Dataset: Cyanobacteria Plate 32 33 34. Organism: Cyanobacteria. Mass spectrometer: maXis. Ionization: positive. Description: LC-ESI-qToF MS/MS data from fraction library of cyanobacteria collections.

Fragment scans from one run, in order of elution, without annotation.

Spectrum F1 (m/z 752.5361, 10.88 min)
over 30%: 115.0759; 117.0909; 175.1318; 233.1755; 389.2515; 433.2804; 447.2921; 491.3199; 505.3369; 549.3601; 563.3739; 607.4009; 621.4174; 665.4442; 666.4489; 679.4578; 709.4664; 748.1763; 748.5140; 748.8493; 749.5144; 752.5330

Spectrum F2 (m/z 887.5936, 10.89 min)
over 30%: 591.2563; 885.2752; 885.6091; 885.9421; 887.5858
5 to 30%: 103.0752; 115.0755; 117.0923; 147.1004; 161.1185; 173.1157; 175.1323; 233.1740; 433.2789; 477.3068; 592.2647; 607.4037; 609.2670; 637.4138; 695.4569; 709.4697; 884.6206

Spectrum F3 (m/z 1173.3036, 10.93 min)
over 30%: 117.0912; 173.1172; 233.1734; 1173.3016
5 to 30%: 103.0752; 115.0764; 157.1195; 159.1024; 161.1169; 175.1340; 179.1163; 185.1125; 186.1247; 205.1428; 231.1615; 259.1740; 265.1656; 549.3621; 767.5133; 1170.3268; 1170.8182; 1171.3418

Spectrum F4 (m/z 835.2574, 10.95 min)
over 30%: 117.0919; 147.1009; 161.1172; 173.1181; 175.1326; 219.1582; 233.1748; 389.2499; 433.2772; 447.2926; 491.3195; 535.3474; 549.3600; 593.3890; 607.4017; 665.4470; 709.4751; 723.4894; 753.4979; 767.5095; 831.2361; 835.2589

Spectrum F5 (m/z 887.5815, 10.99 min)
over 30%: 591.2604; 609.2703; 887.5739
5 to 30%: 503.2452; 531.2383; 532.2421; 548.2430; 549.2495; 550.2515; 559.2343; 560.2382; 592.2623; 593.3853; 608.2634; 610.2757; 651.4290; 753.4949; 869.5627; 883.9559; 885.2721; 885.6080; 885.9462

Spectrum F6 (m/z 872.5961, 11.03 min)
over 30%: 115.0742; 117.0912; 157.1027; 157.1234; 161.1155; 174.1217; 175.1319; 233.1730; 389.2496; 593.3856; 607.4034; 695.4567; 869.5801; 870.6014; 870.9338; 872.5831
5 to 30%: 219.1587; 277.1979; 491.3169; 549.3562; 621.4200; 868.5784

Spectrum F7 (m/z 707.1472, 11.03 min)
over 30%: 707.1427
5 to 30%: 117.0921; 173.1157; 175.1325; 215.1450; 233.1727; 273.1877; 389.2531; 433.2805; 447.2940; 505.3365; 549.3627; 563.3770; 607.4031; 621.4152; 622.4214; 665.4440; 677.4469; 679.4607; 680.4702; 705.1553; 705.4927

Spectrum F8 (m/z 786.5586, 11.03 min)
over 30%: 115.0763; 117.0908; 161.1167; 175.1326; 433.2784; 447.2936; 491.3189; 505.3317; 535.3464; 549.3580; 563.3767; 593.3856; 607.4029; 651.4265; 665.4439; 709.4697; 723.4857; 724.4854; 767.5132; 781.5281; 782.5348; 786.5548

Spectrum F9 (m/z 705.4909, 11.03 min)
over 30%: 117.0914; 157.1219; 161.1169; 173.1164; 175.1338; 215.1441; 233.1745; 244.1633; 331.2132; 389.2523; 447.2922; 491.3221; 505.3344; 549.3562; 563.3769; 607.4040; 619.4011; 621.4232; 665.4442; 679.4593; 700.1487; 705.4862

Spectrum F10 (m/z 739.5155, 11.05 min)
over 30%: 117.0902; 161.1185; 173.1181; 175.1327; 219.1627; 233.1754; 389.2545; 433.2738; 447.2895; 491.3210; 505.3362; 549.3616; 563.3755; 607.4017; 619.4005; 665.4457; 679.4625; 723.4855; 736.1586; 736.4890; 736.8248; 739.5089

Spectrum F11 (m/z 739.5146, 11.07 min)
over 30%: 115.0759; 117.0909; 173.1173; 175.1327; 219.1599; 233.1745; 389.2532; 447.2948; 491.3185; 505.3340; 549.3605; 563.3764; 607.4035; 621.4141; 665.4446; 679.4587; 723.4890; 733.8342; 734.1761; 736.1553; 736.8298; 739.5146

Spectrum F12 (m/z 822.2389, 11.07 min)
over 30%: 115.0750; 117.0916; 147.1016; 161.1175; 173.1164; 175.1326; 219.1582; 233.1767; 277.2006; 433.2786; 491.3196; 549.3594; 593.3856; 607.4053; 665.4455; 709.4695; 723.4836; 819.2142; 819.5502; 820.2454; 820.5764; 822.2386

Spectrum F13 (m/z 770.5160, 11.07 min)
over 30%: 115.0751; 117.0922; 161.1166; 173.1170; 175.1333; 233.1730; 311.2598; 447.2936; 607.4053; 665.4430; 768.5377; 768.8638; 770.5168
5 to 30%: 103.0756; 213.1511; 219.1585; 433.2750; 491.3183; 505.3333; 549.3615; 590.4855; 723.4850

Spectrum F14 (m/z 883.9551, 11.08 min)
over 30%: 591.2600; 609.2709
5 to 30%: 103.0759; 115.0749; 175.1336; 433.2741; 447.2951; 491.3166; 592.2599; 593.3901; 607.4015; 608.2608; 619.4004; 651.4280; 695.4498; 709.4734; 723.4819; 739.4777; 753.5012; 869.5661; 880.2689; 883.9568

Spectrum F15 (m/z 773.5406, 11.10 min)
over 30%: 115.0754; 117.0912; 161.1182; 173.1182; 175.1336; 233.1748; 491.3242; 549.3672; 563.3779; 665.4468; 723.4844; 767.5157; 770.1857; 770.5225; 770.8542; 771.5267; 771.8738
5 to 30%: 103.0766; 219.1605; 448.3004; 593.3878; 607.3995

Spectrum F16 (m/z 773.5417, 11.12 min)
over 30%: 101.0780; 103.0754; 115.0745; 117.0915; 147.1007; 157.1223; 161.1169; 173.1169; 175.1331; 186.1227; 219.1609; 233.1744; 389.2493; 433.2776; 549.3610; 563.3802; 607.4015; 621.4211; 767.5186; 770.1854; 770.5204; 770.8498

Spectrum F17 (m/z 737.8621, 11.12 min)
over 30%: 115.0768; 117.0911; 175.1330; 233.1768; 389.2494; 433.2782; 447.2933; 491.3246; 505.3356; 549.3644; 563.3774; 607.4053; 608.4116; 621.4175; 665.4453; 677.4457; 679.4625; 723.4878; 733.5064; 733.8375; 734.1758; 737.8651

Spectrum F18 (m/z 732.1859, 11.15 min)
over 30%: 115.0751; 117.0905; 173.1164; 175.1327; 215.1420; 233.1747; 244.1662; 313.1986; 389.2502; 447.2931; 491.3190; 505.3357; 549.3608; 563.3741; 607.4022; 621.4194; 665.4429; 679.4569; 723.4861
5 to 30%: 186.1231; 219.1608; 433.2789

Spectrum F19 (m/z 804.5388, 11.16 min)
over 30%: 802.5504; 802.8889; 804.5444
5 to 30%: 103.0766; 115.0762; 117.0912; 161.1172; 173.1167; 175.1322; 219.1589; 284.2052; 491.3195; 505.3362; 535.3444; 549.3613; 621.4146; 651.4309; 709.4750; 723.4847; 767.5121; 801.2298; 801.9009

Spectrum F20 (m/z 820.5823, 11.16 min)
over 30%: 117.0917; 173.1169; 175.1326; 233.1752; 375.2373; 389.2513; 433.2781; 505.3323; 549.3611; 593.3905; 607.4062; 651.4261; 665.4449; 679.4575; 709.4706; 723.4833; 767.5129; 781.5322; 816.5605; 817.8923; 818.8795; 820.5831

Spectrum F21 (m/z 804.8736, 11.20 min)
over 30%: 117.0935; 161.1161; 173.1160; 175.1324; 219.1607; 233.1740; 665.4459; 803.2247; 804.8730
5 to 30%: 115.0759; 147.1005; 205.1452; 231.1616; 291.2180; 309.2265; 433.2778; 491.3174; 549.3616; 563.3759; 651.4255; 802.5590; 802.8837

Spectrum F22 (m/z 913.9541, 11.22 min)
over 30%: 115.0758; 117.0901; 161.1183; 173.1177; 175.1315; 191.1275; 201.1458; 205.1440; 219.1590; 231.1584; 233.1732; 291.2149; 463.2974; 491.3221; 535.3420; 549.3570; 651.4285; 680.4604; 709.4662; 767.5173; 811.5479; 909.5498

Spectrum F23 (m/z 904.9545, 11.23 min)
over 30%: 117.0911; 147.1007; 157.1238; 161.1170; 173.1168; 175.1346; 205.1408; 219.1603; 233.1755; 549.3632; 593.3823; 607.4008; 651.4313; 665.4453; 695.4515; 709.4686; 901.6135; 902.6196; 902.9764; 903.1168; 903.3136; 904.9524

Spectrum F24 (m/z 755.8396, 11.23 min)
over 30%: 754.1893; 755.8431
5 to 30%: 99.0791; 117.0902; 161.1178; 173.1173; 175.1322; 205.1438; 219.1601; 231.1618; 233.1744; 433.2817; 447.2925; 491.3177; 505.3279; 549.3593; 563.3778; 607.4031; 621.4210; 723.4840; 748.5175; 753.8564

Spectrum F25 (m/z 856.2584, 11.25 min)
over 30%: 103.0766; 115.0749; 117.0924; 161.1158; 173.1170; 175.1326; 219.1604; 607.4054; 767.5147; 852.9016; 853.2367; 853.5710; 854.6100; 856.2573
5 to 30%: 389.2518; 433.2747; 491.3203; 535.3505; 549.3604; 651.4291; 723.4840; 853.9103

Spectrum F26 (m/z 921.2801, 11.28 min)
over 30%: 919.2930; 919.6276; 921.2816
5 to 30%: 115.0747; 117.0913; 147.1004; 157.1042; 161.1171; 172.1054; 173.1159; 175.1330; 389.2503; 447.2916; 477.3053; 491.3212; 505.3343; 549.3602; 607.3975; 637.4092; 709.4722; 869.5740; 918.3155

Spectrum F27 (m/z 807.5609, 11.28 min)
over 30%: 115.0742; 117.0902; 147.1013; 161.1176; 173.1155; 175.1319; 219.1580; 231.1555; 233.1735; 433.2770; 447.2872; 491.3176; 549.3609; 607.4012; 665.4424; 709.4633; 804.2068; 804.5377; 804.8688; 805.2021; 805.9025; 807.5552

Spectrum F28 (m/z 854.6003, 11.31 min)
over 30%: 103.0756; 117.0898; 161.1157; 175.1317; 233.1727; 389.2529; 419.2606; 433.2751; 447.2947; 491.3151; 505.3327; 535.3401; 549.3577; 607.3998; 651.4240; 665.4434; 767.5086; 768.5068; 781.5203; 811.5362; 852.8979; 854.5991

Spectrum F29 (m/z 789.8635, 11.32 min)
over 30%: 787.8747; 788.2115; 789.8651
5 to 30%: 101.0600; 103.0754; 115.0745; 117.0912; 124.0868; 175.1321; 233.1735; 331.2048; 433.2766; 447.2941; 491.3198; 505.3359; 651.4339; 665.4442; 679.4597; 723.4876; 782.5274; 783.2121; 786.5540

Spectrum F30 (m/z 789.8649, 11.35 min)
over 30%: 789.8649
5 to 30%: 103.0753; 115.0757; 117.0908; 161.1185; 173.1175; 175.1328; 219.1594; 233.1742; 389.2517; 447.2934; 491.3231; 505.3305; 549.3615; 563.3798; 607.4010; 679.4631; 723.4851; 724.4963; 782.5279; 787.8861; 788.2122

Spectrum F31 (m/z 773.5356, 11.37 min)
over 30%: 773.5357
5 to 30%: 117.0914; 161.1183; 175.1334; 389.2503; 433.2789; 447.2937; 491.3199; 505.3359; 549.3617; 563.3780; 607.4020; 621.4191; 665.4450; 679.4611; 709.4695; 723.4895; 767.5189; 767.8604; 768.1944; 771.5524; 771.8800

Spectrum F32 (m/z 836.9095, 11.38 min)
over 30%: 103.0767; 115.0754; 117.0917; 147.1002; 161.1167; 171.0988; 173.1177; 175.1343; 219.1581; 233.1730; 277.2022; 313.2744; 375.2392; 433.2787; 607.4001; 613.4800; 621.4203; 665.4459; 709.4699; 723.4852; 825.5598; 836.9088

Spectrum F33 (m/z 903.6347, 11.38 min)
over 30%: 117.0915; 173.1174; 175.1320; 433.2784; 491.3183; 549.3607; 695.4548; 709.4634; 753.4985; 900.6423; 901.6265; 903.6359
5 to 30%: 97.0661; 103.0747; 157.1015; 161.1184; 637.4147; 651.4291; 723.4829; 811.5351; 869.5728; 883.5938

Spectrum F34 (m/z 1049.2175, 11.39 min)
over 30%: 1046.7474; 1049.2192
5 to 30%: 101.0595; 115.0734; 117.0937; 147.0993; 157.1201; 173.1153; 175.1340; 179.1140; 186.1199; 233.1728; 433.2722; 447.3004; 535.3478; 549.3525; 665.4490; 709.4873; 723.4890; 782.5263; 1046.2375; 1047.2394

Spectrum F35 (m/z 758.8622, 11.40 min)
over 30%: 113.0587; 115.0739; 117.0899; 157.1224; 173.1159; 175.1332; 186.1245; 219.1581; 233.1725; 389.2517; 433.2754; 447.2917; 505.3348; 549.3628; 563.3789; 607.4078; 621.4190; 723.4866; 755.5050; 755.8398; 756.1763; 758.8575

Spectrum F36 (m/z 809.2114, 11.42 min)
over 30%: 807.5585; 809.2110
5 to 30%: 117.0906; 175.1329; 433.2762; 491.3190; 505.3333; 549.3585; 563.3755; 607.4008; 651.4274; 665.4441; 723.4850; 767.5098; 805.9036; 806.2455; 807.2241
up to 5%: 389.2504; 447.2953; 621.4183; 781.5286; 805.5743

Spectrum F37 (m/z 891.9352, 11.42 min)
over 30%: 591.2617; 592.2625; 887.5662; 888.5696; 890.2769; 891.9323
5 to 30%: 115.0761; 117.0909; 161.1168; 175.1318; 179.1182; 233.1708; 535.3422; 593.2677; 593.3889; 609.2690; 610.2722; 665.4405; 709.4706; 811.5443; 889.5714; 889.9379

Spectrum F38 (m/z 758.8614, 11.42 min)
over 30%: 115.0746; 117.0900; 173.1174; 175.1323; 233.1753; 447.2913; 491.3174; 549.3577; 607.3961; 621.4191; 665.4423; 755.5029; 755.8408; 756.1683; 756.5038; 758.8568
5 to 30%: 157.1240; 506.3335; 563.3763; 679.4546; 753.1873; 753.5147

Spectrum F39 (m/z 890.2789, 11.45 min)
over 30%: 591.2605; 592.2633; 609.2684; 887.5704; 888.5721; 890.2795
5 to 30%: 115.0750; 117.0917; 161.1183; 173.1157; 535.3428; 549.3650; 593.2658; 593.3863; 607.4021; 608.2599; 610.2696; 651.4310; 665.4503; 767.5173; 869.5711; 886.9267

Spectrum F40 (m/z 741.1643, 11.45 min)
over 30%: 741.1632
5 to 30%: 115.0757; 117.0911; 161.1167; 174.1248; 175.1320; 311.2585; 331.2117; 389.2502; 433.2781; 447.2944; 491.3201; 547.4711; 563.3732; 564.3857; 607.4009; 621.4184; 723.4821; 733.5106; 737.8547; 739.1767; 739.5144

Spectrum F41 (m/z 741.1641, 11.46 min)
over 30%: 741.1652
5 to 30%: 103.0732; 113.0606; 115.0763; 117.0909; 161.1173; 173.1165; 175.1325; 208.1367; 233.1750; 313.2001; 331.2077; 389.2496; 505.3376; 563.3734; 619.3908; 651.4370; 665.4320; 679.4561; 724.5637; 739.1737; 739.5141

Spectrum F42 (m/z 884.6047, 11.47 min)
over 30%: 115.0753; 117.0912; 591.2579; 592.2617; 609.2694
5 to 30%: 147.1022; 161.1187; 173.1168; 175.1360; 179.1140; 205.1407; 219.1583; 375.2350; 491.3172; 607.4026; 608.2639; 665.4437; 695.4564; 709.4681; 767.5073; 812.5500; 869.5731

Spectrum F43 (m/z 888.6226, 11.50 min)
over 30%: 115.0748; 175.1334; 447.2909; 591.2595; 593.3864; 609.2658; 709.4716; 886.9250; 888.6214
5 to 30%: 103.0768; 117.0898; 161.1158; 173.1162; 535.3437; 592.2599; 610.2674; 665.4432; 695.4553; 767.5036; 811.5413; 825.5483; 884.9446

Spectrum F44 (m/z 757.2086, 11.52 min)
over 30%: 117.0908; 173.1167; 175.1328; 233.1750; 389.2525; 433.2734; 447.2928; 491.3176; 505.3348; 549.3572; 563.3782; 607.4014; 619.4016; 621.4197; 622.4208; 665.4454; 679.4630; 723.4842; 737.5024; 753.1837; 753.5193; 757.2116

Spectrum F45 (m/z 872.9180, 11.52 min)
over 30%: 870.5933; 870.9409; 872.9184
5 to 30%: 115.0765; 117.0900; 147.1010; 161.1179; 173.1165; 175.1332; 186.1227; 219.1606; 233.1755; 248.1844; 433.2768; 535.3477; 593.3872; 651.4295; 695.4416; 723.4901; 869.5835; 869.9344; 871.2651

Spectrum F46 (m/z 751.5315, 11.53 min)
over 30%: 117.0903; 175.1329; 186.1231; 233.1747; 273.1861; 447.2930; 505.3344; 607.4056; 665.4427; 723.4866; 749.5165
5 to 30%: 115.0759; 173.1172; 219.1593; 244.1671; 389.2500; 491.3162; 549.3630; 563.3749; 621.4158; 679.4606; 751.5233

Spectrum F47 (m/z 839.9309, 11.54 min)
over 30%: 117.0911; 161.1180; 173.1190; 175.1335; 233.1765; 433.2766; 447.2906; 491.3190; 535.3469; 549.3619; 593.3897; 607.4041; 651.4297; 665.4478; 709.4760; 723.4877; 767.5151; 825.5558; 836.2388; 836.9107; 838.2292; 839.9321

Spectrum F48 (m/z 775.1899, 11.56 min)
over 30%: 773.2049; 773.5349; 775.1915
5 to 30%: 115.0756; 117.0923; 173.1190; 175.1338; 179.1174; 375.2347; 389.2490; 433.2781; 447.2932; 491.3173; 549.3629; 563.3736; 593.4074; 607.4037; 621.4229; 651.4321; 665.4441; 723.4937; 767.5235

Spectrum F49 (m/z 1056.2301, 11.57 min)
over 30%: 173.1160; 505.3405; 1056.2324
5 to 30%: 115.0749; 117.0944; 174.1246; 175.1326; 291.2189; 331.2075; 350.2591; 447.2964; 484.8282; 504.3452; 563.3824; 603.4074; 621.4152; 677.4487; 737.5060; 796.5532; 1053.2491; 1053.7631; 1054.2556

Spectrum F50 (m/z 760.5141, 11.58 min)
over 30%: 760.5153
5 to 30%: 389.2527; 447.2943; 505.3343; 563.3754; 621.4169; 665.4437; 679.4626; 723.4857; 753.1854; 753.5210; 758.5253; 758.8628
up to 5%: 175.1333; 375.2346; 433.2742; 491.3198; 549.3585; 607.4026; 666.4464; 737.5013; 752.8493

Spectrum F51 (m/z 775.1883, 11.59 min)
over 30%: 773.5414; 775.1885
5 to 30%: 117.0898; 173.1199; 175.1324; 233.1758; 419.2627; 447.2932; 477.3054; 491.3168; 505.3366; 563.3790; 607.4036; 621.4201; 651.4308; 665.4512; 709.4779; 767.8582; 768.1979; 771.8797; 773.2023
up to 5%: 723.4893

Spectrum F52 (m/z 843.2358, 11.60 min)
over 30%: 841.2480; 841.5831; 843.2358
5 to 30%: 117.0906; 433.2797; 491.3180; 549.3599; 665.4468; 709.4711; 723.4857; 839.5906; 840.2628; 840.5955
up to 5%: 175.1325; 505.3349; 593.3854; 607.4033; 651.4296; 666.4484; 781.5261; 836.2397; 839.9272

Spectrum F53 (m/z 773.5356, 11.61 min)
over 30%: 173.1163; 313.2734; 335.2591; 773.5383
5 to 30%: 117.0924; 161.1181; 175.1342; 233.1752; 291.2172; 389.2576; 447.2928; 497.3084; 563.3781; 573.4817; 591.4982; 607.4005; 621.4183; 677.4482; 709.4756; 723.4894; 767.5264; 768.5215

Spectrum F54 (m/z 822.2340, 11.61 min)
over 30%: 97.0634; 115.0755; 117.0916; 155.1060; 161.1178; 173.1161; 175.1340; 219.1608; 231.1591; 277.2015; 389.2476; 447.2959; 505.3352; 549.3669; 607.3993; 621.4210; 814.8948; 820.2412; 822.2396
5 to 30%: 174.1171; 535.3403; 820.5846

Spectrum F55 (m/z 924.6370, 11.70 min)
over 30%: 103.0745; 115.0745; 117.0905; 147.0993; 161.1195; 173.1176; 175.1323; 219.1583; 433.2775; 477.3047; 491.3233; 593.3889; 753.4981; 767.5105; 811.5363; 924.6425
5 to 30%: 157.1083; 179.1167; 665.4431; 723.4753; 869.5860; 913.6047

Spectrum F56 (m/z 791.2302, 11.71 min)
over 30%: 115.0763; 117.0909; 173.1174; 175.1329; 233.1721; 389.2512; 447.2911; 491.3194; 505.3375; 549.3607; 563.3760; 593.3836; 607.4047; 621.4189; 665.4479; 709.4659; 723.4854; 767.5176; 787.2097; 787.5437; 789.4846; 791.2308

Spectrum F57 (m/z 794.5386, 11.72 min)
over 30%: 792.8843; 794.5374
5 to 30%: 117.0905; 173.1181; 389.2502; 447.2930; 491.3210; 505.3362; 563.3769; 665.4437; 787.2135; 791.2300; 792.5485
up to 5%: 175.1333; 231.1589; 233.1745; 433.2758; 549.3615; 607.4022; 709.4681; 723.4863; 781.5337

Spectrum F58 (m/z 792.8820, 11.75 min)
over 30%: 792.8842
5 to 30%: 117.0908; 173.1165; 175.1329; 233.1729; 389.2523; 447.2918; 491.3174; 505.3325; 549.3619; 563.3780; 607.4004; 621.4151; 651.4248; 665.4435; 709.4713; 723.4830; 781.5260; 787.2061; 787.5357; 790.8973; 791.2292

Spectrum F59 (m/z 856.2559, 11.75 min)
over 30%: 115.0761; 117.0913; 161.1164; 175.1334; 179.1152; 233.1743; 263.1896; 291.2172; 389.2539; 447.2917; 491.3150; 503.3230; 563.3654; 651.4312; 695.4567; 767.5152; 825.5477; 853.5903; 854.5939; 856.2584
5 to 30%: 103.0757; 709.4819

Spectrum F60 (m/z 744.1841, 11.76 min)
over 30%: 117.0907; 175.1317; 233.1780; 389.2476; 621.4217; 737.5062; 738.5047; 740.8315; 744.1838
5 to 30%: 97.0635; 103.0756; 173.1168; 186.1227; 266.1771; 447.2926; 505.3329; 549.3597; 607.4012; 665.4329; 679.4605; 723.4872; 738.1771

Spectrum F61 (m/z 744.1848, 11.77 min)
over 30%: 115.0768; 117.0917; 175.1324; 215.1434; 311.2590; 389.2528; 447.2917; 505.3292; 563.3781; 564.3742; 607.4057; 621.4141; 622.4164; 665.4464; 679.4587; 680.4617; 723.4887; 736.5122; 738.5052; 740.8291; 741.1642; 744.1832

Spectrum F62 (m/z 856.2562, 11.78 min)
over 30%: 99.0795; 103.0761; 115.0755; 117.0902; 157.1022; 161.1178; 173.1157; 175.1327; 205.1427; 233.1805; 491.3273; 607.3986; 665.4435; 695.4554; 709.4702; 723.4855; 839.5751; 856.2618
5 to 30%: 157.1218; 321.2339; 447.2903; 505.3310

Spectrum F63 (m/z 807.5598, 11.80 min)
over 30%: 161.1182; 173.1175; 447.2950; 549.3610; 607.4045; 665.4460; 807.5602
5 to 30%: 103.0760; 115.0763; 157.1224; 172.1039; 219.1594; 233.1717; 433.2812; 491.3217; 505.3266; 563.3776; 593.3840; 621.4131; 679.4654; 709.4715; 805.9101
